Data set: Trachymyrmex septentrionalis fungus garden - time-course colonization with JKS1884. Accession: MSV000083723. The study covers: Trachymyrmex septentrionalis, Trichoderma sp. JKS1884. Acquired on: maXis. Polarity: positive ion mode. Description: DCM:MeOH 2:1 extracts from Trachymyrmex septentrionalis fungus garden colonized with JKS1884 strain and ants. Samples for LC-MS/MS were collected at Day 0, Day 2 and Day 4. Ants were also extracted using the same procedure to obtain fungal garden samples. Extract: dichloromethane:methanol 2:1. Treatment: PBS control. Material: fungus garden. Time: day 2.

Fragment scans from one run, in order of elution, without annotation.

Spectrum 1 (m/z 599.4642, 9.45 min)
209.074 : 4, 282.282 : 7, 317.211 : 29, 318.212 : 10, 319.223 : 5, 321.299 : 5, 343.224 : 6, 515.479 : 4, 596.596 : 5, 599.464 : 100

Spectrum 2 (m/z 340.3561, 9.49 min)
95.087 : 1, 97.105 : 2, 98.101 : 2, 123.122 : 1, 280.297 : 1, 294.320 : 1, 308.327 : 1, 322.346 : 13, 323.350 : 4, 340.356 : 100

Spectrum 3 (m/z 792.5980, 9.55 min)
111.081 : 3, 121.103 : 5, 146.979 : 3, 173.114 : 3, 184.076 : 26, 185.069 : 4, 223.044 : 3, 788.741 : 3, 789.594 : 3, 792.597 : 100

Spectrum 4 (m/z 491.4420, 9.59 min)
135.083 : 6, 163.049 : 6, 226.895 : 7, 237.103 : 7, 274.800 : 8, 426.790 : 8, 448.388 : 6, 489.289 : 7, 489.426 : 29, 491.439 : 100

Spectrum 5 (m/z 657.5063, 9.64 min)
213.128 : 6, 309.323 : 5, 319.219 : 5, 321.232 : 9, 322.246 : 5, 337.271 : 5, 363.168 : 5, 491.445 : 16, 492.457 : 8, 657.507 : 100

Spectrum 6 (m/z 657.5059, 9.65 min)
197.132 : 7, 211.092 : 7, 276.105 : 8, 322.244 : 9, 335.302 : 7, 339.378 : 8, 375.254 : 8, 491.439 : 16, 655.378 : 7, 657.506 : 100

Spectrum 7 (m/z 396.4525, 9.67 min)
100.080 : 4, 251.183 : 5, 284.332 : 4, 310.344 : 22, 311.350 : 6, 328.358 : 8, 352.386 : 6, 380.428 : 7, 394.405 : 5, 396.455 : 100

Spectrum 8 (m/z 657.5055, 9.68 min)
136.125 : 5, 152.967 : 6, 236.139 : 6, 268.223 : 6, 269.138 : 7, 319.217 : 17, 339.294 : 6, 340.299 : 9, 375.267 : 8, 657.507 : 100

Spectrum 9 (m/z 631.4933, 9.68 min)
319.223 : 8, 418.247 : 30, 474.312 : 100, 475.313 : 31, 530.374 : 85, 531.376 : 22, 586.435 : 48, 587.441 : 16, 588.447 : 6, 631.497 : 10

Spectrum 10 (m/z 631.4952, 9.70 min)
362.186 : 5, 418.249 : 20, 419.252 : 5, 474.312 : 100, 475.315 : 33, 476.320 : 6, 530.375 : 66, 531.379 : 22, 586.437 : 34, 587.440 : 16

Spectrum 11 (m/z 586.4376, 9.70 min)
306.126 : 4, 362.187 : 16, 363.190 : 5, 418.248 : 48, 419.253 : 11, 474.311 : 100, 475.316 : 30, 530.377 : 33, 531.378 : 12, 586.434 : 4

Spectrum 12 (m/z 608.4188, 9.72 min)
235.129 : 5, 267.266 : 6, 283.257 : 5, 287.160 : 6, 296.331 : 10, 298.320 : 5, 310.310 : 10, 605.420 : 6, 606.658 : 29, 608.417 : 100

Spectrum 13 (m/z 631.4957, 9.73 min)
297.100 : 5, 352.278 : 5, 418.248 : 22, 419.254 : 11, 474.312 : 100, 475.318 : 24, 530.376 : 30, 531.384 : 13, 586.430 : 22, 587.440 : 20

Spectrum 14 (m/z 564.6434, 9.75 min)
262.249 : 1, 282.285 : 2, 284.338 : 2, 310.307 : 3, 312.360 : 1, 328.362 : 2, 548.575 : 2, 561.381 : 1, 562.628 : 4, 564.642 : 100

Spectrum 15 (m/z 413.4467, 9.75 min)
109.107 : 4, 139.114 : 4, 175.108 : 4, 352.392 : 5, 353.386 : 4, 354.405 : 5, 368.386 : 31, 369.376 : 4, 394.438 : 100, 395.437 : 26

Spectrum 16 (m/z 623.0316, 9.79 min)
351.961 : 12, 393.970 : 24, 413.976 : 14, 415.969 : 15, 455.986 : 19, 475.992 : 23, 477.987 : 38, 540.006 : 100, 558.016 : 26, 623.032 : 73

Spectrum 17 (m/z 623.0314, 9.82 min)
331.952 : 13, 393.970 : 21, 413.978 : 19, 415.974 : 14, 455.988 : 20, 475.991 : 25, 477.990 : 35, 540.006 : 100, 558.016 : 33, 623.033 : 86

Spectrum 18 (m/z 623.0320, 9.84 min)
351.956 : 13, 393.969 : 22, 413.975 : 14, 415.972 : 14, 475.993 : 21, 477.988 : 42, 540.007 : 90, 541.009 : 16, 558.013 : 30, 623.032 : 100

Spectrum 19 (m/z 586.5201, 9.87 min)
95.089 : 9, 149.135 : 5, 306.277 : 100, 307.282 : 36, 308.292 : 6, 324.286 : 14, 380.284 : 6, 476.007 : 5, 558.035 : 9, 584.500 : 8

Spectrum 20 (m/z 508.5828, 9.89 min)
121.106 : 3, 257.304 : 3, 284.329 : 3, 316.296 : 4, 338.386 : 5, 340.384 : 3, 356.390 : 45, 357.386 : 10, 506.561 : 3, 508.579 : 100

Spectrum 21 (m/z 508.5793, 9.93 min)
119.087 : 2, 212.237 : 2, 216.137 : 2, 256.307 : 2, 284.329 : 3, 338.377 : 4, 356.388 : 27, 357.387 : 5, 505.352 : 2, 508.580 : 100

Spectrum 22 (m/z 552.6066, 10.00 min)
267.282 : 6, 282.315 : 6, 296.335 : 50, 297.334 : 10, 298.290 : 5, 300.330 : 8, 356.387 : 13, 550.541 : 11, 550.591 : 78, 552.606 : 100

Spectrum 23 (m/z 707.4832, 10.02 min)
495.268 : 27, 496.270 : 7, 551.332 : 19, 552.335 : 12, 607.395 : 20, 608.390 : 17, 639.495 : 100, 640.497 : 39, 641.492 : 6, 663.452 : 11

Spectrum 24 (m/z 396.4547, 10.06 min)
172.204 : 9, 185.209 : 5, 282.316 : 10, 300.331 : 4, 310.346 : 12, 328.352 : 8, 338.381 : 13, 380.425 : 4, 394.407 : 7, 396.454 : 100

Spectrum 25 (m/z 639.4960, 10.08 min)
135.109 : 6, 297.275 : 7, 301.074 : 6, 303.228 : 10, 337.270 : 10, 338.276 : 6, 341.406 : 9, 359.265 : 7, 636.662 : 7, 639.496 : 100

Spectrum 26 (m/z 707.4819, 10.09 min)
337.275 : 9, 495.262 : 18, 496.270 : 9, 551.331 : 12, 605.386 : 9, 607.391 : 15, 639.496 : 100, 640.499 : 32, 641.496 : 15, 663.459 : 8

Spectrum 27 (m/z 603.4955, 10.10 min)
137.126 : 2, 149.133 : 3, 189.130 : 2, 207.104 : 2, 307.176 : 3, 354.395 : 3, 379.203 : 3, 601.308 : 4, 601.532 : 4, 603.495 : 100

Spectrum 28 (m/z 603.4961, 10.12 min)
123.117 : 3, 145.027 : 3, 177.165 : 3, 197.086 : 3, 240.154 : 3, 284.289 : 3, 299.163 : 3, 346.127 : 3, 601.488 : 3, 603.495 : 100

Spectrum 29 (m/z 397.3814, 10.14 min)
119.082 : 57, 135.123 : 53, 161.131 : 60, 215.177 : 100, 282.313 : 81, 284.332 : 68, 310.347 : 87, 311.357 : 54, 321.206 : 53, 328.363 : 55

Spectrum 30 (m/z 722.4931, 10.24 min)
439.204 : 8, 495.266 : 44, 496.269 : 14, 551.329 : 44, 552.331 : 15, 607.391 : 35, 608.393 : 14, 663.453 : 16, 664.458 : 7, 685.436 : 100

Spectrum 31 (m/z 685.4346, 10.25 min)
685.435 : 100

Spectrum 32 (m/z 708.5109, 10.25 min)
439.203 : 17, 495.264 : 91, 496.268 : 27, 551.328 : 100, 552.331 : 35, 607.391 : 79, 608.394 : 33, 609.395 : 8, 663.453 : 48, 664.458 : 21

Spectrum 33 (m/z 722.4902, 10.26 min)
439.202 : 14, 495.264 : 66, 496.267 : 18, 551.327 : 72, 552.330 : 25, 607.389 : 53, 608.393 : 21, 663.452 : 26, 664.456 : 11, 685.435 : 100

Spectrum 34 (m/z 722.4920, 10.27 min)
439.201 : 9, 495.264 : 62, 496.268 : 19, 551.327 : 61, 552.331 : 22, 607.390 : 47, 608.394 : 18, 663.452 : 24, 664.456 : 9, 685.435 : 100

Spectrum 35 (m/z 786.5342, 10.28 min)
123.093 : 9, 124.089 : 100, 125.087 : 14, 495.262 : 23, 551.328 : 23, 552.331 : 10, 607.388 : 20, 608.394 : 9, 663.454 : 10, 664.458 : 7

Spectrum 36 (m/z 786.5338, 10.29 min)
123.092 : 9, 124.089 : 100, 125.085 : 16, 495.264 : 17, 496.267 : 5, 551.330 : 17, 552.332 : 7, 607.392 : 12, 663.458 : 5, 664.457 : 5

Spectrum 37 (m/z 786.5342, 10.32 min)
124.088 : 100, 125.084 : 22, 184.074 : 12, 495.265 : 16, 496.274 : 6, 551.323 : 18, 552.316 : 6, 607.388 : 13, 608.391 : 11, 663.452 : 10

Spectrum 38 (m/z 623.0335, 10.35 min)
393.969 : 18, 413.973 : 29, 455.987 : 20, 475.990 : 23, 477.988 : 32, 540.006 : 100, 541.005 : 14, 558.021 : 26, 620.701 : 16, 623.037 : 85

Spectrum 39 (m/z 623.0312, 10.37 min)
300.324 : 15, 393.971 : 23, 413.972 : 15, 415.974 : 21, 475.995 : 28, 477.987 : 37, 540.005 : 95, 558.016 : 38, 620.706 : 28, 623.030 : 100

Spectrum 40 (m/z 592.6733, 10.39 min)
282.320 : 2, 296.322 : 2, 299.301 : 2, 300.329 : 2, 306.280 : 2, 310.356 : 1, 356.386 : 9, 357.393 : 2, 590.657 : 6, 592.673 : 100

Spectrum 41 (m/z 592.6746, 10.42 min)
284.327 : 3, 298.336 : 1, 309.324 : 2, 340.397 : 2, 341.395 : 2, 356.384 : 6, 357.384 : 2, 589.381 : 1, 590.660 : 2, 592.673 : 100

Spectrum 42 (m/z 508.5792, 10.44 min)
96.091 : 3, 109.104 : 2, 158.021 : 2, 282.328 : 2, 284.335 : 3, 338.382 : 7, 340.419 : 2, 356.390 : 34, 357.393 : 6, 508.580 : 100

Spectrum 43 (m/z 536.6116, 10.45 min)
281.292 : 4, 282.278 : 26, 283.280 : 6, 284.297 : 1, 284.330 : 4, 285.335 : 1, 299.304 : 3, 300.325 : 2, 534.594 : 1, 536.611 : 100

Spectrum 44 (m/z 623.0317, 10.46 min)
393.972 : 38, 413.974 : 37, 456.001 : 19, 475.994 : 20, 477.986 : 43, 540.007 : 100, 541.009 : 23, 558.012 : 45, 620.704 : 21, 623.031 : 79

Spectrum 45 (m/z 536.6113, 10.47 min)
281.294 : 2, 282.279 : 17, 283.281 : 4, 284.331 : 4, 285.337 : 1, 299.304 : 3, 300.324 : 3, 301.327 : 1, 534.598 : 1, 536.611 : 100

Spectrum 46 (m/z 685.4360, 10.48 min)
131.092 : 2, 284.302 : 2, 409.342 : 3, 416.360 : 2, 615.497 : 25, 616.502 : 7, 682.438 : 2, 683.387 : 3, 683.531 : 2, 685.433 : 100

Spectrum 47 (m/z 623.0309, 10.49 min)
331.951 : 32, 393.970 : 20, 415.970 : 29, 455.990 : 22, 477.987 : 46, 540.009 : 100, 558.019 : 54, 620.696 : 25, 621.420 : 22, 623.030 : 87

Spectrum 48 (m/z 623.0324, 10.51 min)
300.331 : 15, 393.970 : 31, 413.973 : 17, 415.973 : 23, 455.986 : 18, 477.990 : 37, 540.004 : 100, 541.012 : 19, 558.019 : 33, 623.032 : 84

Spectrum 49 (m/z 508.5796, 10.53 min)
133.090 : 2, 256.297 : 3, 257.304 : 4, 272.296 : 7, 310.345 : 3, 338.383 : 3, 356.387 : 32, 357.389 : 4, 505.332 : 2, 508.578 : 100

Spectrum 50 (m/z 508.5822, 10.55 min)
256.294 : 2, 272.290 : 2, 300.319 : 3, 331.079 : 1, 338.374 : 4, 339.381 : 2, 356.346 : 2, 356.392 : 22, 357.393 : 5, 508.580 : 100

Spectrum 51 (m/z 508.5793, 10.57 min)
163.110 : 2, 184.165 : 3, 227.023 : 2, 256.301 : 4, 284.333 : 2, 339.369 : 3, 356.387 : 44, 357.396 : 5, 506.557 : 4, 508.578 : 100

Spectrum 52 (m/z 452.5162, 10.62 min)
96.084 : 7, 187.041 : 7, 200.202 : 6, 200.236 : 8, 228.233 : 7, 282.316 : 8, 340.359 : 9, 434.450 : 6, 435.471 : 10, 452.517 : 100

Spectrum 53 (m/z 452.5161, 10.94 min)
97.098 : 5, 181.047 : 6, 187.039 : 9, 200.237 : 13, 256.300 : 5, 272.304 : 5, 283.323 : 5, 284.337 : 12, 300.336 : 8, 452.518 : 100

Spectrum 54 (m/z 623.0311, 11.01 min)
331.951 : 17, 393.972 : 24, 413.971 : 24, 415.971 : 25, 455.983 : 38, 475.989 : 29, 477.991 : 38, 539.999 : 100, 558.016 : 32, 623.035 : 88

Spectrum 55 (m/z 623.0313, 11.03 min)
300.324 : 25, 351.965 : 24, 393.970 : 32, 415.975 : 24, 477.986 : 62, 540.004 : 100, 541.004 : 31, 558.018 : 38, 620.706 : 29, 623.030 : 98

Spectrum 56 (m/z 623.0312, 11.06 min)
289.947 : 16, 393.974 : 43, 413.980 : 23, 455.986 : 34, 475.987 : 34, 477.986 : 24, 540.007 : 100, 558.016 : 42, 620.701 : 16, 623.034 : 62

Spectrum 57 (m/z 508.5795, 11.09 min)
256.290 : 2, 272.295 : 5, 273.306 : 2, 284.325 : 4, 338.381 : 6, 356.384 : 10, 403.337 : 2, 449.234 : 3, 506.273 : 2, 508.579 : 100

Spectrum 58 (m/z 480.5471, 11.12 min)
130.148 : 5, 165.093 : 5, 217.912 : 5, 228.273 : 9, 256.297 : 7, 352.355 : 5, 353.377 : 6, 356.392 : 19, 357.386 : 12, 480.546 : 100

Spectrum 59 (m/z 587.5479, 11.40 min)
129.115 : 5, 269.237 : 5, 339.187 : 6, 556.485 : 6, 585.534 : 5, 585.995 : 5, 587.543 : 100

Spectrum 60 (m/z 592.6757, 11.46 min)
272.289 : 2, 282.307 : 2, 310.322 : 2, 338.379 : 2, 340.395 : 5, 356.387 : 14, 357.396 : 4, 589.554 : 3, 590.639 : 6, 592.672 : 100
